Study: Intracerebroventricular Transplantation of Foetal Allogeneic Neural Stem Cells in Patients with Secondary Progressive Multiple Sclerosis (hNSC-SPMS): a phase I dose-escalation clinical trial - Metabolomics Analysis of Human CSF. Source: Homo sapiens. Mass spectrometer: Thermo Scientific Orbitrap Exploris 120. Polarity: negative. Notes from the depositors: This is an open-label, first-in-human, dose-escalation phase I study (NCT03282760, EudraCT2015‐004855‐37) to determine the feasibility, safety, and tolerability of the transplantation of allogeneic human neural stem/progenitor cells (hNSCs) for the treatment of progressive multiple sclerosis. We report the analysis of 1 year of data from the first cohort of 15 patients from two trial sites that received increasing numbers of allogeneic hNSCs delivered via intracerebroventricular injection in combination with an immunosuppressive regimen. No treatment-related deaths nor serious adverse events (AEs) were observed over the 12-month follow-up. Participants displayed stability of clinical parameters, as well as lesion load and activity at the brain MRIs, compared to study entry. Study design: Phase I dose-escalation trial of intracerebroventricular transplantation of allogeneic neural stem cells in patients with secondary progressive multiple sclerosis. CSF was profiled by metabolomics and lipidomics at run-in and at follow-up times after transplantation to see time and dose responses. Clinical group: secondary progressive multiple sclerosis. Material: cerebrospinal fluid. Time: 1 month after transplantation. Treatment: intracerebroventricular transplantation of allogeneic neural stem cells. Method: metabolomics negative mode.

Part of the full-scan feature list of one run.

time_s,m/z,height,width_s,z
44,952.9436,2.2e5,6,-
44,648.9506,2.0e5,2,-
44,727.9394,1.8e5,5,-
44,749.9483,1.8e5,5,-
44,628.9831,1.7e5,4,-
44,702.9707,1.7e5,2,-
44,354.9611,1.2e6,8,-
44,382.9560,1.0e6,7,-
44,303.0050,9.4e5,5,-
44,772.9064,6.7e5,6,-
44,599.9339,2.3e5,5,-
44,408.9694,1.9e5,1,-
44,633.9274,1.6e5,2,-
44,720.9501,7.6e5,6,-
44,624.9317,6.9e5,6,-
44,652.9446,5.3e5,5,2
44,673.9502,5.1e5,5,1
44,442.9927,4.3e5,7,-
44,414.0064,3.9e5,6,-
44,517.9592,3.6e5,6,-
44,714.9518,3.4e5,6,-
44,692.9385,3.4e5,5,-
44,397.9751,3.3e5,7,-
44,707.9431,3.3e5,7,-
44,908.9179,2.7e5,5,-
44,616.9442,2.6e5,6,-
44,587.9817,2.4e5,4,-
44,326.9663,1.8e5,2,-
44,592.9259,1.7e5,3,-
44,572.9393,1.6e5,4,-
44,778.9347,1.5e5,4,-
44,860.9950,1.4e5,2,-
45,704.9191,8.6e5,5,-
45,599.9621,7.3e5,6,-
45,550.9456,6.8e5,6,-
45,558.9609,6.5e5,6,2
45,622.9160,6.3e5,6,-
45,690.9033,5.5e5,6,-
45,868.9253,5.3e5,6,-
45,659.9525,5.3e5,5,-
45,545.9727,5.2e5,5,-
45,826.9149,4.8e5,6,1
45,570.9414,4.3e5,6,-
45,884.9563,4.3e5,6,-
45,548.9567,3.7e5,6,-
45,894.9020,3.5e5,6,-
45,504.9708,3.4e5,5,-
45,585.9462,2.8e5,5,-
45,717.9069,2.7e5,5,-
45,640.9360,2.2e5,4,-
45,641.4657,2.1e5,4,-
45,577.9318,2.1e5,5,-
45,278.9865,2.0e5,6,-
45,604.4292,1.7e5,2,-
45,736.9244,1.7e5,2,-
45,558.4549,1.6e5,5,-
45,556.9263,1.4e5,3,-
45,436.9643,1.3e6,7,1
45,666.9424,1.2e6,6,-
45,502.9361,9.0e5,7,-
45,644.9283,6.5e5,6,1
45,744.9117,5.1e5,5,1
45,854.9095,5.0e5,6,-
45,508.9645,4.8e5,6,-
45,264.0159,4.8e5,6,-
45,618.9509,4.8e5,5,-
45,604.9356,4.6e5,5,-
45,422.9486,4.5e5,8,-
45,572.9587,4.1e5,6,-
45,569.9339,3.8e5,5,-
45,536.9480,3.1e5,5,-
45,950.9281,2.8e5,5,-
45,600.9129,2.5e5,4,-
45,799.9106,2.4e5,4,-
45,589.9301,2.3e5,5,-
45,565.9511,2.1e5,6,-
45,606.9525,2.0e5,4,-
45,870.8838,1.9e5,3,-
45,74.9619,1.7e5,3,-
45,680.9578,1.3e6,6,-
45,516.9517,1.1e6,6,-
45,748.9454,7.9e5,6,-
45,696.9890,7.7e5,6,-
45,556.9442,6.7e5,6,-
45,577.9495,4.8e5,5,-
45,627.9760,4.4e5,6,-
45,562.9252,3.9e5,3,-
45,651.9370,3.8e5,4,-
45,570.9240,3.7e5,4,-
45,730.8959,3.6e5,5,-
45,812.8992,3.6e5,6,-
45,479.9783,3.2e5,7,-
45,796.8675,3.2e5,5,-
45,630.9316,3.1e5,4,-
45,751.9012,2.5e5,4,-
45,616.9160,2.5e5,5,-
45,615.9896,2.5e5,5,-
45,521.9245,2.4e5,5,-
45,633.4502,2.1e5,5,-
45,650.9095,2.1e5,2,-
45,671.9155,1.9e5,2,-
45,780.9210,1.9e5,4,-
45,758.8898,1.8e5,4,-
45,601.9109,1.7e5,2,-
45,495.9466,1.7e5,2,-
45,774.9420,1.7e5,4,-
45,584.9392,1.2e6,6,-
45,591.9472,6.6e5,6,2
45,606.9703,4.8e5,5,-
45,685.9305,4.3e5,5,-
45,586.9739,4.2e5,5,-
45,726.9319,4.2e5,5,-
45,637.9216,3.6e5,6,-
45,528.9322,3.6e5,3,-
45,810.8832,3.5e5,6,-
45,630.9595,3.3e5,6,-
45,728.8804,3.2e5,6,1
45,697.9114,3.2e5,5,-
45,510.0252,3.2e5,7,-
45,787.9279,3.1e5,4,-
45,524.9676,2.9e5,6,-
45,850.8763,2.6e5,5,-
45,676.9057,2.5e5,5,-
45,536.9316,2.4e5,8,-
45,483.9657,2.4e5,4,-
45,654.9213,2.3e5,6,-
45,672.9117,2.2e5,4,-
45,892.8859,2.2e5,6,-
45,524.9956,2.2e5,7,-
45,709.8924,2.1e5,5,-
45,510.9516,1.9e5,4,-
45,490.9723,1.8e5,5,-
45,490.9554,1.7e5,3,-
45,861.9175,1.6e5,4,-
45,842.8884,1.4e5,2,-
45,741.9333,1.3e5,3,-
46,706.9350,5.7e5,6,-
46,538.9646,5.7e5,5,-
46,565.9688,4.8e5,4,-
46,182.0128,4.1e5,6,-
46,164.9781,3.8e5,4,-
46,497.9632,3.2e5,5,-
46,683.9140,2.3e5,5,-
46,610.9162,2.1e5,6,-
46,182.9887,6.3e5,10,-
46,142.9963,4.5e5,7,-
46,656.9100,3.6e5,5,-
46,659.9348,2.5e5,4,-
46,755.9531,2.2e5,5,-
46,828.9314,2.2e5,5,-
46,750.8940,2.1e5,2,-
46,594.9028,2.0e5,5,-
46,801.9277,1.8e5,2,-
46,642.9124,1.5e5,2,-
46,551.4471,1.4e5,5,-
46,329.9877,3.3e5,6,-
46,590.9882,2.2e5,3,-
46,832.8974,2.2e5,3,-
46,548.9288,1.6e5,3,-
47,603.9277,5.3e5,5,-
47,664.9252,5.3e5,5,-
47,542.9286,5.0e5,6,-
47,590.9677,4.6e5,6,-
47,705.9262,4.6e5,5,-
47,662.9083,4.4e5,6,-
47,623.9234,4.0e5,4,-
47,663.9173,3.7e5,4,-
47,671.9328,3.5e5,5,-
47,647.9717,3.3e5,5,-
47,700.9539,3.0e5,6,-
47,533.9863,3.0e5,6,-
47,878.8705,2.7e5,5,-
47,635.9045,2.2e5,5,-
47,522.9322,1.8e5,4,-
47,760.8851,1.7e5,4,-
47,645.9085,1.6e5,4,-
47,803.9581,1.5e5,5,-
47,825.8886,1.5e5,2,-
47,804.8821,1.4e5,2,-
47,589.9122,1.4e5,4,-
47,411.9908,5.1e5,6,-
47,582.9220,3.6e5,6,-
47,509.9439,3.5e5,6,-
47,580.9052,2.7e5,6,-
47,710.8996,2.5e5,5,-
47,768.8729,2.1e5,6,-
47,180.0666,1.8e5,1,-
47,688.8863,1.7e5,4,-
47,619.4525,1.6e5,3,-
47,559.9402,1.5e5,2,-
47,625.9410,4.1e5,6,2
47,746.9288,3.9e5,5,-
47,712.9344,2.7e5,5,-
47,714.8647,2.1e5,6,-
47,587.9538,1.8e5,2,-
47,792.9027,1.8e5,3,-
47,662.4715,1.7e5,2,-
47,347.0199,1.7e5,2,-
47,541.9204,1.6e5,3,-
47,725.8953,1.5e5,3,-
